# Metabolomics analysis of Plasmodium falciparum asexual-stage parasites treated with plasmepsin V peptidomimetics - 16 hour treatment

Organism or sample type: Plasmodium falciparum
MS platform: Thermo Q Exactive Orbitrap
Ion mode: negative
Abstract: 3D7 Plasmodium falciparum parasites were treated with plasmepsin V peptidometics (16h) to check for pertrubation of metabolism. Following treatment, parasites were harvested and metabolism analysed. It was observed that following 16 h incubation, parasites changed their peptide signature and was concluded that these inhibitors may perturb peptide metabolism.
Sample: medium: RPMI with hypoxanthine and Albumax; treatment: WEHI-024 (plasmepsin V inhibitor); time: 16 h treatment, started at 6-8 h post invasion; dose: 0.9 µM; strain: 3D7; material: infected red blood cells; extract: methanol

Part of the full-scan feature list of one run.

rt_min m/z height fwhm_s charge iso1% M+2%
18.58 511.964 8.8e4 15 1 19 -
18.58 625.905 4.8e4 13 - - -
18.59 571.980 6.9e4 13 - - -
18.59 609.935 6.8e4 15 1 20 24
18.59 270.925 4.9e4 20 - - -
18.61 186.965 7.1e4 24 - - -
18.61 246.977 4.6e4 15 - - -
18.61 195.927 4.3e4 14 - - -
18.63 98.956 1.0e5 21 - - -
18.63 404.044 5.9e4 38 1 11 -
18.64 196.924 2.2e5 13 - - -
18.64 174.938 1.7e5 22 - - -
18.64 232.874 1.4e5 19 - - -
18.64 323.128 1.2e5 22 1 16 -
18.64 200.987 8.9e4 51 - - -
18.64 173.009 8.4e4 15 - - -
18.64 196.932 5.0e4 13 - - -
18.66 138.971 2.1e5 27 - - -
18.68 330.843 8.7e4 15 - - -
18.68 308.047 7.4e4 30 - - -
18.68 314.877 7.3e4 13 - - -
18.69 352.832 7.7e4 17 - - -
18.69 208.938 4.8e4 26 - - -
18.69 234.880 4.5e4 28 - - -
18.71 134.916 2.4e5 47 - - -
18.71 254.856 7.6e4 17 - - -
18.71 274.854 4.9e4 51 - - -
18.71 336.858 4.8e4 14 - - -
18.73 218.905 5.7e4 23 - - -
18.73 136.940 5.5e4 28 - - -
18.73 450.800 5.3e4 16 - - -
18.74 192.910 1.9e5 126 - - -
18.74 216.919 1.6e5 82 - - -
18.78 315.157 4.6e4 37 - - -
18.80 158.935 1.1e5 64 - - -
18.80 208.884 9.3e4 75 - - -
18.86 541.324 1.8e5 28 1 33 -
18.93 258.881 4.9e4 200 - - -
19.01 422.088 1.4e5 13 1 18 -
19.06 191.020 1.4e5 22 1 10 -
19.08 304.079 8.5e4 14 1 17 -
19.22 208.894 8.4e4 119 - - -
19.27 569.266 4.8e4 128 - - -
19.28 118.951 4.6e4 114 - - -
19.32 254.877 4.7e4 96 - - -
19.42 204.914 7.8e4 102 - - -
19.45 216.929 5.7e4 88 - - -
19.47 144.976 1.1e5 300 - - -
19.49 274.867 5.4e4 90 - - -
19.52 261.138 4.9e4 109 - - -
19.60 140.978 4.7e4 143 - - -
19.62 100.986 1.8e5 304 - - -
19.62 224.166 4.4e4 136 - - -
19.69 158.944 7.1e4 111 - - -
19.69 473.311 4.1e4 99 1 29 -
19.70 136.962 5.6e4 122 - - -
19.72 172.958 7.3e4 127 - - -
19.72 122.968 6.8e4 151 - - -
19.74 184.968 6.9e4 145 - - -
19.75 489.272 4.7e4 153 - - -
19.81 515.330 1.3e5 121 - - -
19.82 188.940 4.4e4 130 - - -
19.89 489.306 9.5e4 113 - - -
19.91 579.028 7.8e4 13 1 22 -
19.92 258.893 7.0e4 143 - - -
20.04 192.920 2.2e5 176 - - -
20.16 168.949 4.7e4 167 - - -
20.24 360.972 4.4e4 89 - - -
20.38 314.849 4.4e4 167 - - -
20.41 292.869 7.1e4 160 - - -
20.60 417.236 6.5e4 15 1 20 -
20.68 320.063 7.0e4 8 1 19 -
20.87 246.942 5.7e4 9 - - -
20.92 222.915 2.3e5 175 - - -
20.92 140.966 4.8e4 172 - - -
21.21 292.856 4.5e4 67 - - -
21.22 338.836 4.8e4 142 - - -
21.29 322.862 7.4e4 116 - - -
21.31 232.896 1.1e5 124 - - -
21.31 252.893 5.1e4 65 - - -
21.34 249.146 5.6e4 11 - - -
21.43 226.886 8.3e4 220 - - -
21.44 296.883 5.2e4 127 - - -
21.55 249.884 1.0e5 66 - - -
21.65 299.858 4.9e4 54 - - -
21.67 208.916 4.3e4 71 - - -
21.69 272.864 8.6e4 184 - - -
21.69 290.868 6.2e4 65 - - -
21.70 229.888 1.1e5 55 - - -
21.70 266.874 4.1e4 55 - - -
21.72 282.870 6.5e4 62 - - -
21.72 199.910 4.6e4 36 - - -
21.75 382.817 4.3e4 69 - - -
21.77 238.908 1.3e5 66 - - -
21.81 241.895 4.5e4 39 - - -
21.94 356.804 6.2e4 9 - - -
21.94 186.905 4.1e4 10 - - -
21.98 398.825 8.0e4 15 - - -
21.98 370.970 7.7e4 19 - - -
21.99 317.874 5.1e4 29 1 11 -
22.01 279.019 8.9e4 16 - - -
22.03 271.023 1.0e5 16 1 5 -
22.03 189.073 5.2e4 16 - - -
22.05 267.008 6.7e4 15 - - -
22.06 408.929 1.0e5 10 1 12 -
22.08 158.925 8.9e4 14 - - -
22.08 276.837 8.2e4 13 - - -
22.08 316.831 4.8e4 13 - - -
22.08 257.865 4.7e4 8 - - -
22.10 260.873 1.4e5 12 - - -
22.10 304.998 5.6e4 18 - - -
22.11 294.849 1.1e5 13 - - -
22.11 146.921 8.0e4 13 - - -
22.13 196.895 4.9e4 11 1 21 -
22.36 302.898 5.1e4 154 - - -
22.36 296.883 4.2e4 28 - - -
22.58 264.952 2.1e5 175 - - -
22.65 285.038 7.7e4 15 - - -
22.65 293.035 5.7e4 18 - - -
22.65 203.089 4.4e4 12 - - -
22.66 219.067 2.3e5 15 1 7 -
22.66 384.986 5.7e4 18 1 8 28
22.66 319.014 5.3e4 18 - - -
22.68 281.023 5.8e4 18 - - -
22.73 94.993 7.2e4 33 - - -
22.89 210.918 4.1e4 121 - - -
23.28 94.981 1.4e5 137 - - -
23.33 292.869 6.7e4 108 - - -
23.42 267.872 4.1e4 62 - - -
23.54 226.896 1.4e5 245 - - -
23.54 172.970 6.0e4 215 - - -
23.58 282.870 4.8e4 67 - - -
23.66 120.972 5.4e4 224 - - -
24.04 303.030 8.4e4 29 1 13 -
24.04 271.082 4.3e4 29 - - -
24.06 131.083 1.3e5 25 1 7 -
24.06 309.030 4.8e4 25 - - -
24.09 195.087 1.1e5 26 1 5 -
24.09 385.163 4.1e4 16 - - -
24.09 213.085 4.1e4 20 - - -
24.11 295.034 9.3e4 26 - - -
24.23 96.960 5.2e4 168 - - -
24.26 96.970 1.5e5 159 - - -
24.61 94.993 9.2e4 131 - - -
24.62 168.961 1.2e5 239 - - -
25.36 94.993 8.9e4 54 - - -
25.72 208.929 5.3e4 258 - - -
25.88 94.993 7.3e4 57 - - -
26.10 148.962 1.4e5 426 - - -
26.10 221.899 4.8e4 148 - - -
26.24 258.882 4.3e4 114 - - -
26.34 134.961 9.6e4 413 - - -
26.34 266.872 7.4e4 155 - - -
26.62 238.908 2.2e5 183 - - -
26.62 222.930 9.7e4 180 - - -
26.70 208.916 4.7e4 107 - - -
26.74 249.884 1.5e5 170 - - -
26.79 229.888 1.9e5 158 - - -
26.81 290.867 9.6e4 141 - - -
26.86 299.858 9.2e4 134 - - -
26.89 291.869 5.5e4 85 - - -
26.98 330.858 4.3e4 106 - - -
27.00 241.895 6.2e4 71 1 25 -
27.08 332.843 7.3e4 55 - - -
27.08 382.817 6.0e4 74 - - -
27.08 199.910 4.3e4 56 - - -
27.17 188.954 5.8e4 80 - - -
27.20 282.870 1.1e5 44 - - -
27.22 232.896 2.0e5 19 - - -
27.22 296.884 1.0e5 17 - - -
27.24 252.892 1.7e5 14 - - -
27.24 322.862 1.4e5 20 - - -
27.24 302.866 9.9e4 16 - - -
27.24 335.852 8.8e4 10 - - -
27.24 244.904 7.4e4 12 - - -
27.25 355.848 6.2e4 11 - - -
27.25 280.906 4.6e4 18 - - -
27.27 196.936 6.0e4 15 - - -
27.29 285.878 1.4e5 13 - - -
27.29 305.875 1.2e5 13 1 8 -
27.29 388.834 1.1e5 12 - - -
27.29 346.846 4.8e4 16 - - -
27.30 338.861 1.2e5 12 - - -
27.30 202.919 1.0e5 15 - - -
27.30 246.930 5.1e4 16 - - -
27.30 408.830 4.9e4 9 - - -
27.32 255.901 2.3e5 12 - - -
27.32 362.855 8.4e4 15 - - -
27.32 358.857 8.2e4 10 1 14 12
27.32 411.839 6.0e4 10 1 25 -
27.32 428.827 6.0e4 12 - - -
27.32 391.843 5.8e4 12 - - -
27.32 180.958 5.6e4 18 1 18 -
27.32 494.798 5.2e4 11 - - -
27.32 368.872 4.4e4 15 - - -
27.34 306.897 1.3e5 15 - - -
27.34 464.821 4.8e4 8 1 28 -
27.34 247.911 4.1e4 13 - - -
27.36 308.883 1.8e5 10 1 7 -
27.36 414.847 7.4e4 9 1 21 -
27.36 453.829 4.6e4 9 - - -
27.36 333.883 4.6e4 8 - - -
27.37 311.892 1.7e5 8 - - -
27.37 344.878 1.6e5 8 - - -
27.37 341.869 1.5e5 10 1 8 -
27.37 434.844 1.5e5 12 - - -
27.37 238.913 1.4e5 10 - - -
27.37 500.815 1.4e5 10 1 9 -
27.37 361.865 1.2e5 9 - - -
27.37 364.874 1.0e5 8 - - -
27.37 258.909 1.0e5 11 - - -
27.37 397.860 7.6e4 7 - - -
27.37 447.834 6.7e4 8 - - -
27.37 417.856 5.8e4 8 - - -
27.37 347.886 5.3e4 8 - - -
27.37 450.843 4.8e4 6 - - -
27.37 300.894 4.7e4 10 2 26 -
27.37 497.807 4.4e4 6 - - -
27.39 467.830 6.9e4 6 - - -
27.41 199.007 4.4e4 13 - - -
27.44 136.052 5.6e4 6 - - -
27.46 109.041 5.2e4 7 - - -
27.49 294.179 1.6e5 29 1 18 -
27.49 204.914 4.4e4 24 - - -
27.51 236.106 4.8e4 14 - - -
27.54 290.030 4.9e4 14 - - -
27.56 158.944 7.3e4 16 - - -
27.56 436.845 6.1e4 10 - - -
27.56 492.871 5.2e4 7 - - -
27.57 451.244 4.2e4 5 - - -
27.59 224.916 1.1e5 19 - - -
27.59 451.304 1.0e5 7 - - -
27.59 264.909 5.7e4 17 - - -
27.59 225.191 4.9e4 13 - - -
27.60 397.860 6.2e4 7 - - -
27.60 172.958 5.8e4 13 - - -
27.62 272.922 1.4e5 26 - - -
27.62 378.886 1.0e5 16 - - -
27.62 462.868 5.8e4 10 - - -
27.62 364.875 5.6e4 8 - - -
27.62 652.789 5.5e4 15 - - -
27.64 268.924 1.5e5 34 - - -
27.64 367.882 1.5e5 9 - - -
27.64 824.727 8.5e4 8 - - -
27.64 344.878 6.0e4 8 - - -
27.64 129.056 5.0e4 153 - - -
27.64 590.815 4.4e4 6 - - -
27.64 930.691 4.2e4 5 - - -
27.65 347.886 2.2e5 7 - - -
27.65 612.798 1.8e5 11 - - -
27.65 112.986 1.7e5 12 - - -
27.65 484.850 1.6e5 20 - - -
27.65 116.929 1.2e5 36 - - -
27.65 356.904 7.9e4 13 - - -
27.65 170.997 6.8e4 5 - - -
27.65 718.763 6.7e4 7 - - -
27.65 377.983 5.1e4 8 - - -
27.65 491.309 4.9e4 16 - - -
27.65 241.181 4.4e4 6 - - -
27.65 239.129 4.2e4 10 - - -
27.67 171.139 2.0e5 12 - - -
27.67 96.970 1.7e5 20 - - -
27.67 199.007 1.1e5 5 - - -
27.67 440.887 6.0e4 18 - - -
27.67 714.478 5.7e4 8 - - -
27.67 281.140 4.9e4 5 - - -
27.67 98.967 4.5e4 11 - - -
27.68 546.824 1.3e5 15 - - -
27.68 185.155 1.2e5 11 - - -
27.68 257.176 9.4e4 8 - - -
27.68 183.139 7.2e4 4 - - -
27.68 197.155 5.5e4 5 - - -
27.68 182.988 4.2e4 7 - - -
27.70 531.255 2.3e5 15 1 30 97
27.70 94.993 8.1e4 22 - - -
27.70 216.981 4.9e4 8 - - -
27.71 289.160 7.9e4 11 - - -
27.73 167.058 9.7e4 8 - - -
27.74 286.177 1.2e5 9 - - -
27.74 225.115 7.5e4 6 - - -
27.74 274.181 7.0e4 15 - - -
27.74 312.011 6.8e4 23 - - -
27.74 514.247 5.2e4 5 - - -
27.76 250.037 9.8e4 16 - - -
27.78 168.050 8.8e4 11 - - -
27.78 570.267 8.0e4 22 - - -
27.79 137.024 1.4e5 13 - - -
27.79 327.180 1.0e5 24 - - -
27.79 133.066 8.2e4 16 - - -
27.79 130.087 7.5e4 16 - - -
27.79 246.150 4.6e4 17 - - -
27.79 152.035 4.4e4 10 - - -
27.79 96.988 4.1e4 6 - - -
27.81 91.022 1.7e5 14 - - -
27.81 225.124 1.5e5 6 - - -
27.81 225.204 1.2e5 14 - - -
27.81 451.225 1.2e5 6 - - -
27.81 242.082 5.2e4 11 - - -
27.81 150.001 4.4e4 10 - - -
27.82 138.020 2.2e5 17 - - -
27.82 490.874 2.2e5 17 - - -
27.82 492.871 1.9e5 18 - - -
27.82 229.171 1.4e5 21 - - -
27.82 453.301 9.4e4 20 - - -
27.82 715.474 8.6e4 20 - - -
27.82 283.228 4.4e4 8 - - -
27.84 451.396 2.0e5 9 - - -
27.84 233.155 1.4e5 11 - - -
27.85 220.147 1.3e5 23 - - -
27.85 206.155 9.5e4 12 - - -
27.85 306.077 8.5e4 28 - - -
27.85 160.077 8.3e4 17 - - -
27.85 129.092 8.0e4 30 - - -
27.85 103.015 4.5e4 16 - - -
27.85 154.098 4.3e4 13 - - -
27.87 213.161 1.4e5 8 - - -
27.87 517.334 1.1e5 6 - - -
27.87 95.980 9.2e4 23 - - -
27.87 494.868 5.7e4 14 - - -
27.87 853.207 4.7e4 6 - - -
27.88 96.970 1.8e5 14 - - -
27.88 100.982 5.7e4 24 - - -
27.90 221.155 1.9e5 24 - - -
27.90 338.245 1.7e5 22 - - -
27.90 235.121 1.5e5 19 - - -
27.90 451.432 9.1e4 17 - - -
27.90 189.943 5.5e4 11 - - -
27.90 120.972 4.4e4 17 - - -
27.91 135.945 2.5e5 17 - - -
27.91 495.324 2.3e5 23 - - -
27.91 287.161 2.1e5 14 - - -
27.91 206.047 1.4e5 19 - - -
27.91 717.485 1.2e5 22 - - -
27.91 262.141 1.2e5 7 - - -
27.91 256.236 1.2e5 18 - - -
27.91 292.192 1.1e5 17 - - -
27.91 488.877 1.1e5 14 - - -
27.91 765.511 9.9e4 9 - - -
27.91 137.941 9.8e4 13 - - -
27.91 356.904 5.6e4 6 - - -
27.93 225.124 1.5e5 9 - - -
27.93 475.317 1.2e5 24 - - -
27.93 155.083 9.8e4 12 - - -
27.93 473.276 5.2e4 17 - - -
27.94 632.174 1.6e5 14 - - -
27.94 183.012 1.4e5 6 - - -
27.94 225.130 1.3e5 10 - - -
27.94 353.200 5.8e4 15 - - -
27.96 237.124 2.3e5 41 - - -
27.96 297.244 1.1e5 24 - - -
27.96 150.998 5.5e4 19 - - -
27.96 205.160 5.2e4 22 - - -
27.97 91.022 2.3e5 6 - - -
27.97 713.476 2.3e5 27 - - -
27.97 145.123 1.8e5 18 - - -
27.97 239.067 1.8e5 6 - - -
27.97 750.494 1.2e5 16 - - -
27.97 128.333 5.1e4 38 - - -
27.97 598.315 5.0e4 7 - - -
27.99 164.035 1.6e5 9 - - -
27.99 101.061 1.3e5 5 - - -
27.99 285.245 4.6e4 6 - - -
28.01 454.337 2.4e5 28 - - -
28.01 791.538 2.1e5 28 - - -
28.01 230.155 1.2e5 7 - - -
28.01 663.258 1.1e5 17 - - -
28.01 154.087 6.1e4 18 - - -
28.01 286.177 5.3e4 6 - - -
28.02 513.831 1.8e5 20 - - -
28.02 267.232 1.3e5 7 - - -
28.02 327.254 1.0e5 27 - - -
28.04 225.179 2.0e5 40 - - -
28.04 867.447 1.8e5 11 - - -
28.04 743.511 5.2e4 12 - - -
28.04 570.267 5.0e4 9 - - -
28.05 749.492 2.1e5 17 - - -
28.05 903.668 1.9e5 21 - - -
28.05 198.059 1.5e5 20 - - -
28.05 641.277 1.2e5 39 - - -
28.05 287.223 4.9e4 12 - - -
28.07 225.138 2.3e5 40 - - -
28.07 215.165 5.7e4 9 - - -
28.07 314.270 4.6e4 9 - - -
28.08 792.543 1.2e5 12 - - -
28.08 271.228 1.2e5 5 - - -
28.08 211.171 6.8e4 7 - - -
28.08 129.056 5.9e4 8 - - -
28.10 805.446 1.7e5 27 - - -
28.10 517.275 1.5e5 13 - - -
28.10 904.672 1.3e5 7 - - -
28.11 232.044 2.3e5 20 - - -
28.11 253.217 1.3e5 11 - - -
28.11 714.478 1.2e5 15 - - -
28.11 133.066 6.7e4 21 - - -
28.11 283.228 6.0e4 5 - - -
28.13 298.156 2.2e5 10 - - -
28.13 125.900 1.5e5 15 - - -
28.13 269.248 1.4e5 18 - - -
28.13 284.268 6.5e4 37 - - -
28.13 220.147 6.2e4 5 - - -
